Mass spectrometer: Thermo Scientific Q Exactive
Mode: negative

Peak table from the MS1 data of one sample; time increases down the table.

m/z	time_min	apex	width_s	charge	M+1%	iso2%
94.965	8.05	2.5e5	10	-	-	-
137.986	8.05	1.7e5	8	-	-	-
99.009	8.05	1.5e5	6	-	-	-
164.839	8.05	1.2e5	7	-	-	-
114.031	8.05	2.2e5	14	-	-	-
257.819	8.05	1.2e5	5	-	-	-
114.038	8.06	1.4e5	18	-	-	-
255.822	8.06	1.2e5	5	-	-	-
608.300	8.06	1.2e5	11	1	34	-
411.107	8.06	5.2e5	10	-	-	-
115.040	8.06	5.1e5	52	-	-	-
141.980	8.06	1.9e5	7	-	-	-
158.040	8.06	1.3e5	12	-	-	-
158.028	8.06	1.2e5	18	-	-	-
132.012	8.07	9.1e5	14	1	5	-
235.072	8.07	7.4e5	6	1	12	-
413.104	8.07	1.7e5	11	1	19	-
99.008	8.08	1.5e5	2	-	-	-
193.013	8.09	5.3e5	12	1	5	35
293.078	8.09	2.2e5	8	-	-	-
319.139	8.09	1.7e5	8	-	-	-
116.972	8.09	4.7e5	45	-	-	-
128.999	8.09	3.9e5	22	-	-	-
130.996	8.09	2.7e5	19	-	-	-
158.846	8.09	1.3e5	10	-	-	-
85.029	8.10	2.4e5	24	-	-	-
297.031	8.11	2.6e5	12	-	-	-
80.965	8.11	1.6e5	18	-	-	-
274.002	8.11	1.5e5	9	-	-	-
118.969	8.11	1.5e5	45	-	-	-
142.998	8.11	8.7e5	24	-	-	-
173.004	8.11	6.1e5	27	-	-	-
276.977	8.11	2.6e5	11	-	-	-
191.019	8.11	2.6e5	15	-	-	-
150.056	8.11	2.1e5	18	-	-	-
159.905	8.11	1.4e5	10	-	-	-
321.112	8.11	1.3e5	7	-	-	-
155.911	8.12	7.1e5	11	1	15	76
224.067	8.12	4.0e5	21	-	-	-
305.056	8.12	3.5e5	13	1	28	-
287.964	8.12	2.9e5	7	1	10	-
194.045	8.12	2.8e5	19	-	-	-
226.012	8.12	2.8e5	21	-	-	-
225.026	8.12	2.7e5	25	-	-	-
210.982	8.12	2.6e5	22	-	-	-
173.009	8.12	2.5e5	24	-	-	-
175.001	8.12	2.3e5	30	-	-	-
74.024	8.12	1.3e5	6	-	-	-
195.088	8.12	1.2e5	10	-	-	-
208.985	8.13	7.8e5	23	-	-	-
341.032	8.13	2.3e5	13	-	-	-
71.013	8.13	2.2e5	45	-	-	-
329.152	8.13	2.2e5	15	-	-	-
192.030	8.13	1.9e5	17	-	-	-
243.098	8.13	1.7e5	12	-	-	-
170.024	8.13	1.3e5	6	-	-	-
258.055	8.13	1.0e6	21	-	-	-
164.836	8.13	5.8e5	13	-	-	-
294.032	8.13	4.2e5	19	1	13	-
155.865	8.13	1.3e5	15	-	-	-
220.032	8.14	1.8e5	10	-	-	-
205.050	8.14	1.5e5	17	-	-	-
246.056	8.14	1.3e5	25	-	-	-
259.039	8.14	1.2e5	15	-	-	-
148.040	8.14	2.1e5	19	-	-	-
153.868	8.14	1.9e5	17	-	-	-
186.924	8.15	1.8e5	9	-	-	-
136.891	8.16	5.2e5	24	-	-	-
135.894	8.16	1.9e5	23	-	-	-
296.029	8.16	1.6e5	19	-	-	-
435.151	8.16	1.3e5	12	-	-	-
118.041	8.16	1.2e5	48	-	-	-
223.029	8.22	3.1e5	27	-	-	-
256.039	8.22	2.3e5	10	-	-	-
373.034	8.22	2.4e5	12	1	16	-
73.029	8.23	8.7e5	49	-	-	-
87.045	8.23	3.4e5	47	-	-	-
97.965	8.26	1.4e5	37	-	-	-
101.061	8.28	4.3e5	47	-	-	-
83.025	8.28	4.8e5	46	-	-	-
243.135	8.28	2.3e5	8	1	14	-
321.051	8.28	1.8e5	25	-	-	-
632.300	8.29	3.9e5	10	-	-	-
309.043	8.29	3.1e5	23	1	11	40
236.004	8.29	1.6e5	39	-	-	-
288.018	8.29	1.4e5	17	-	-	-
111.020	8.30	3.2e5	19	-	-	-
201.802	8.30	2.2e5	25	-	-	-
267.095	8.30	1.5e5	17	-	-	-
633.304	8.30	1.5e5	10	-	-	-
273.066	8.32	5.6e5	23	-	-	-
74.024	8.33	1.3e5	8	-	-	-
155.009	8.33	3.7e5	12	-	-	-
250.048	8.34	1.7e5	34	-	-	-
124.984	8.36	3.4e5	26	-	-	-
156.018	8.36	1.7e5	38	-	-	-
336.062	8.36	1.3e5	23	-	-	-
115.076	8.37	3.2e5	47	-	-	-
130.051	8.39	4.5e5	9	1	7	-
276.066	8.39	2.3e5	10	-	-	-
252.045	8.45	1.2e5	30	-	-	-
103.006	8.47	2.6e5	5	-	-	-
162.042	8.47	2.1e5	24	-	-	-
88.997	8.47	2.0e5	7	-	-	-
103.073	8.49	2.7e5	3	-	-	-
89.051	8.49	2.0e5	5	-	-	-
176.002	8.49	3.1e5	11	-	-	-
307.112	8.50	2.2e5	8	-	-	-
127.001	8.51	1.7e5	37	-	-	-
103.006	8.51	3.3e5	4	-	-	-
88.998	8.51	1.9e5	3	-	-	-
92.034	8.53	2.0e5	24	-	-	-
185.043	8.55	2.2e5	11	-	-	-
103.006	8.58	3.1e5	6	-	-	-
186.103	8.61	3.2e5	219	-	-	-
235.072	8.61	1.3e5	7	-	-	-
188.958	8.62	1.5e5	6	-	-	-
106.041	8.62	1.4e5	3	-	-	-
267.073	8.63	3.0e5	34	-	-	-
174.017	8.63	2.9e5	9	-	-	-
121.944	8.64	1.8e5	45	-	-	-
164.140	8.64	3.4e5	2	-	-	-
92.975	8.64	1.6e5	45	-	-	-
99.009	8.65	5.0e5	12	-	-	-
164.138	8.66	4.3e5	2	-	-	-
151.026	8.66	4.1e5	7	1	6	-
164.002	8.66	3.1e5	2	1	13	-
119.947	8.68	5.3e5	53	-	-	-
189.124	8.68	1.3e5	5	-	-	-
164.139	8.72	5.0e5	6	1	10	-
130.051	8.72	4.1e5	9	1	10	-
88.040	8.74	3.2e5	4	-	-	-
144.103	8.74	2.3e5	26	-	-	-
148.048	8.74	1.8e5	10	-	-	-
164.002	8.75	4.6e5	4	-	-	-
217.997	8.75	3.4e5	4	-	-	-
218.203	8.75	3.1e5	2	-	-	-
321.080	8.79	1.5e5	12	-	-	-
142.020	8.79	3.9e5	46	-	-	-
101.060	8.80	3.4e5	2	-	-	-
219.077	8.81	2.9e5	23	-	-	-
217.119	8.81	1.4e5	12	-	-	-
73.029	8.81	6.2e5	2	-	-	-
115.076	8.81	2.9e5	4	-	-	-
281.249	8.81	1.7e5	9	-	-	-
364.123	8.82	1.4e5	12	-	-	-
218.209	8.82	6.6e5	2	-	-	-
278.059	8.82	2.5e5	9	1	17	-
459.195	8.82	1.2e5	6	-	-	-
255.083	8.83	8.3e5	11	-	-	-
445.199	8.83	4.8e5	6	-	-	-
244.099	8.83	1.3e5	11	-	-	-
101.061	8.83	3.9e5	2	-	-	-
322.077	8.84	6.0e5	12	-	-	-
88.040	8.84	7.7e5	7	-	-	-
276.061	8.84	6.1e5	9	1	17	-
83.025	8.84	3.6e5	4	-	-	-
300.106	8.84	2.5e5	9	-	-	-
303.081	8.85	8.0e5	10	1	12	-
303.029	8.85	6.3e5	10	-	-	-
115.076	8.85	3.2e5	2	1	10	-
72.009	8.85	1.3e5	4	-	-	-
203.173	8.85	1.2e5	7	-	-	-
334.020	8.85	1.2e5	10	-	-	-
73.029	8.86	5.9e5	3	-	-	-
119.035	8.86	4.6e5	4	-	-	-
101.061	8.86	3.8e5	3	-	-	-
115.076	8.87	3.0e5	3	-	-	-
164.003	8.88	7.2e5	5	-	-	-
217.998	8.88	7.0e5	6	-	-	-
164.137	8.88	6.2e5	4	-	-	-
202.988	8.88	1.3e5	9	-	-	-
88.040	8.89	6.0e5	4	-	-	-
181.073	8.89	1.4e5	9	-	-	-
83.025	8.90	3.3e5	4	-	-	-
106.041	8.90	1.5e5	1	-	-	-
202.991	8.91	1.5e5	7	-	-	-
85.999	8.92	5.7e5	57	-	-	-
73.029	8.92	5.5e5	5	-	-	-
171.102	8.92	1.5e5	259	-	-	-
164.139	8.92	9.2e5	11	-	-	-
217.997	8.93	3.6e5	2	-	-	-
148.048	8.93	3.1e5	6	-	-	-
130.134	8.93	3.0e5	2	-	-	-
164.005	8.95	8.3e5	2	1	10	-
164.001	8.95	1.9e5	2	-	-	-
119.050	8.95	1.8e5	27	-	-	-
247.078	8.95	1.3e5	25	-	-	-
130.041	8.95	4.0e5	3	-	-	-
285.085	8.95	1.9e5	24	-	-	-
146.045	8.96	1.2e5	8	-	-	-
72.009	8.96	1.2e5	4	-	-	-
246.074	8.97	9.5e5	29	-	-	-
148.048	8.97	3.7e5	17	-	-	-
106.041	8.97	1.6e5	2	-	-	-
116.050	8.97	4.7e5	26	-	-	-
194.045	8.97	1.7e5	11	-	-	-
239.059	8.98	1.8e5	26	-	-	-
199.037	8.98	7.4e5	8	1	7	-
222.030	8.98	3.7e5	27	1	12	-
260.059	8.99	4.4e5	27	-	-	-
83.025	8.99	3.3e5	3	-	-	-
119.947	9.00	5.7e5	4	-	-	-
210.931	9.00	2.3e5	26	-	-	-
236.004	9.00	1.5e5	45	-	-	-
329.151	9.00	1.5e5	22	-	-	-
142.066	9.00	1.3e5	25	-	-	-
72.009	9.00	1.3e5	2	-	-	-
235.953	9.01	4.0e5	25	-	-	-
351.132	9.01	2.0e5	17	-	-	-
164.005	9.01	9.5e5	4	-	-	-
368.161	9.01	1.3e5	17	-	-	-
208.934	9.02	5.0e5	26	-	-	-
103.040	9.02	4.3e5	3	-	-	-
158.061	9.02	4.1e5	24	-	-	-
83.025	9.02	3.7e5	2	-	-	-
202.989	9.02	1.4e5	6	-	-	-
166.075	9.03	3.2e5	24	-	-	-
118.066	9.03	1.3e5	25	-	-	-
286.911	9.03	1.2e5	23	-	-	-
224.027	9.03	1.4e5	22	-	-	-
259.129	9.03	1.4e5	8	-	-	-
130.133	9.04	9.0e5	2	-	-	-
261.041	9.04	2.3e5	18	-	-	-
121.944	9.04	2.0e5	27	-	-	-
165.069	9.04	3.5e5	24	-	-	-
200.048	9.04	2.3e5	26	-	-	-
249.049	9.05	1.3e5	23	-	-	-
125.900	9.06	1.4e5	2	-	-	-
284.096	9.07	1.7e5	19	-	-	-
130.133	9.08	1.0e6	4	-	-	-
103.040	9.08	3.7e5	10	-	-	-
217.998	9.09	2.1e5	8	-	-	-
72.009	9.09	1.5e5	14	-	-	-
218.000	9.11	2.1e5	14	-	-	-
83.025	9.11	3.9e5	6	-	-	-
218.207	9.11	2.3e5	9	-	-	-
74.024	9.11	1.9e5	3	-	-	-
123.902	9.13	3.0e5	70	-	-	-
119.947	9.13	5.2e5	1	-	-	-
74.024	9.13	2.2e5	2	-	-	-
130.051	9.14	4.6e5	2	-	-	-
116.035	9.14	3.9e5	3	-	-	-
164.139	9.15	7.3e5	4	-	-	-
209.949	9.16	5.2e5	15	1	13	-
119.947	9.16	5.2e5	2	-	-	-
302.106	9.17	5.9e5	21	-	-	-
115.040	9.17	4.8e5	17	1	9	-
260.023	9.17	2.5e5	9	-	-	-
160.842	9.17	2.4e5	15	-	-	-
152.996	9.17	2.3e5	8	-	-	-
271.047	9.17	2.0e5	11	-	-	-
138.019	9.18	3.9e5	74	-	-	-
137.035	9.20	2.1e5	11	-	-	-
167.013	9.21	2.4e5	9	-	-	-
295.166	9.21	1.3e5	20	-	-	-
119.947	9.21	4.8e5	3	-	-	-
112.985	9.21	1.4e5	86	-	-	-
105.989	9.22	7.2e5	81	-	-	-
124.984	9.22	3.1e5	24	-	-	-
317.148	9.23	2.5e5	21	-	-	-
183.037	9.23	1.2e5	27	-	-	-
120.016	9.23	1.4e5	22	-	-	-
101.024	9.24	4.7e5	5	-	-	-
119.947	9.24	4.6e5	5	-	-	-
162.839	9.24	2.1e5	20	-	-	-
175.001	9.24	1.9e5	27	-	-	-
215.103	9.24	4.2e5	9	-	-	-
200.023	9.24	2.8e5	22	-	-	-
250.981	9.24	1.8e5	22	-	-	-
150.055	9.24	1.5e5	27	-	-	-
83.025	9.25	5.0e5	2	-	-	-
144.045	9.25	2.1e5	34	-	-	-
139.984	9.25	1.8e5	15	-	-	-
165.022	9.25	1.3e5	14	-	-	-
286.088	9.26	2.1e5	11	-	-	-
173.004	9.26	5.5e5	25	-	-	-
103.040	9.26	4.2e5	3	-	-	-
168.066	9.26	3.3e5	23	1	7	-
154.947	9.26	1.6e5	24	-	-	-
336.148	9.26	1.6e5	9	-	-	-
121.014	9.26	1.3e5	14	-	-	-
74.024	9.28	7.8e5	8	-	-	-
156.990	9.28	5.3e5	73	-	-	-
217.003	9.28	4.5e5	34	-	-	-
278.000	9.28	2.7e5	22	-	-	-
196.994	9.28	2.0e5	21	-	-	-
407.039	9.28	1.8e5	5	-	-	-
321.130	9.28	1.5e5	14	-	-	-
100.004	9.28	1.4e5	88	-	-	-
166.051	9.28	1.4e5	17	-	-	-
196.025	9.28	1.2e5	17	-	-	-
283.163	9.28	5.6e5	9	1	14	13
224.165	9.28	5.0e5	20	1	16	-
83.025	9.28	4.7e5	4	-	-	-
188.046	9.28	3.8e5	12	-	-	-
116.972	9.28	3.1e5	33	-	-	-
272.099	9.28	2.4e5	16	1	22	15
202.025	9.28	2.1e5	27	-	-	-
269.126	9.28	2.0e5	10	-	-	-
180.981	9.28	1.7e5	8	-	-	-
215.014	9.28	1.6e5	15	-	-	-
215.065	9.29	3.0e5	9	-	-	-
87.020	9.29	1.9e5	11	-	-	-
250.111	9.29	9.6e5	11	-	-	-
138.019	9.29	4.1e5	64	-	-	-
203.023	9.29	2.7e5	33	-	-	-
221.030	9.29	1.3e5	14	-	-	-
172.957	9.30	3.0e5	25	-	-	-
164.006	9.30	2.5e5	5	-	-	-
151.040	9.30	1.2e5	31	-	-	-
173.009	9.30	2.3e5	28	-	-	-
130.043	9.30	1.3e5	6	-	-	-
142.020	9.32	4.3e5	32	-	-	-
85.999	9.32	6.3e5	29	-	-	-
101.024	9.32	4.0e5	185	-	-	-
191.019	9.32	2.8e5	32	-	-	-
199.055	9.32	2.2e5	9	-	-	-
190.035	9.32	2.1e5	16	-	-	-
95.025	9.32	1.4e5	94	-	-	-
102.019	9.33	2.7e5	8	-	-	-
145.025	9.33	2.1e5	7	-	-	-
253.031	9.33	1.5e5	5	-	-	-
266.070	9.33	1.3e5	5	-	-	-
134.047	9.33	5.4e5	78	-	-	-
322.114	9.33	1.7e5	12	-	-	-
111.009	9.33	1.5e5	22	-	-	-
142.998	9.34	3.4e5	38	-	-	-
226.012	9.34	3.0e5	30	-	-	-
197.808	9.34	1.6e5	3	-	-	-
334.093	9.34	1.6e5	8	-	-	-
224.067	9.34	1.3e5	8	-	-	-
147.030	9.34	1.3e5	16	-	-	-
196.061	9.35	5.1e5	10	1	13	-
88.004	9.35	3.2e5	12	-	-	-
215.067	9.35	2.2e5	7	-	-	-
294.094	9.35	2.0e5	8	-	-	-
128.083	9.35	1.9e5	2	-	-	-
337.246	9.35	1.8e5	6	-	-	-
96.960	9.35	1.8e5	18	-	-	-
523.072	9.35	1.7e5	6	-	-	-
261.028	9.36	6.5e5	7	-	-	-
173.093	9.36	4.2e5	9	-	-	-
98.024	9.36	3.2e5	17	-	-	-
111.020	9.36	2.4e5	2	-	-	-
203.103	9.36	2.0e5	7	-	-	-
132.867	9.36	1.8e5	39	-	-	-
286.141	9.36	1.7e5	6	-	-	-
103.003	9.36	1.5e5	28	-	-	-
598.169	9.36	1.5e5	5	-	-	-
175.024	9.36	9.2e5	9	-	-	-
344.098	9.36	6.2e5	7	1	16	-
173.081	9.36	5.7e5	8	1	10	-
698.122	9.36	4.6e5	6	1	30	-
317.048	9.36	4.4e5	7	-	-	-
575.142	9.36	4.3e5	6	1	29	-
101.061	9.36	3.9e5	31	-	-	-
259.120	9.36	1.9e5	8	-	-	-
342.083	9.36	1.9e5	8	-	-	-
177.040	9.36	1.7e5	8	-	-	-
217.102	9.36	1.5e5	8	-	-	-
687.132	9.36	1.4e5	4	-	-	-
206.030	9.36	1.4e5	7	-	-	-
114.019	9.36	1.4e5	12	-	-	-
419.047	9.36	1.3e5	7	-	-	-
359.026	9.36	1.3e5	9	-	-	-
221.066	9.37	5.2e5	8	-	-	-
158.020	9.37	5.1e5	7	-	-	-
196.072	9.37	3.2e5	8	-	-	-
139.051	9.37	3.2e5	7	-	-	-
250.068	9.37	2.8e5	9	-	-	-
319.094	9.37	2.2e5	7	-	-	-
203.067	9.37	2.1e5	7	-	-	-
313.086	9.37	2.0e5	9	-	-	-
217.083	9.37	1.8e5	7	-	-	-
194.960	9.37	1.6e5	6	-	-	-
116.928	9.37	4.7e5	3	-	-	-
320.062	9.37	1.4e5	8	-	-	-
99.045	9.38	3.0e5	7	-	-	-
105.019	9.38	2.6e5	7	-	-	-
232.101	9.38	2.6e5	8	-	-	-
181.029	9.38	2.5e5	9	-	-	-
158.939	9.38	2.0e5	9	-	-	-
239.095	9.38	1.9e5	7	-	-	-
78.959	9.38	1.5e5	5	-	-	-
197.082	9.38	1.4e5	6	-	-	-
262.002	9.38	1.2e5	5	-	-	-
306.040	9.39	3.9e5	6	-	-	-
236.975	9.39	2.4e5	6	-	-	-
111.020	9.39	2.0e5	3	-	-	-
333.043	9.39	1.6e5	7	-	-	-
237.204	9.39	1.5e5	5	-	-	-
677.100	9.39	1.3e5	5	-	-	-
337.236	9.39	1.3e5	7	-	-	-
201.113	9.39	1.2e5	4	-	-	-
112.040	9.39	5.3e5	7	-	-	-
362.076	9.39	1.6e5	7	-	-	-
336.842	9.39	1.5e5	7	-	-	-
259.073	9.39	1.3e5	9	-	-	-
149.045	9.39	1.2e5	7	-	-	-
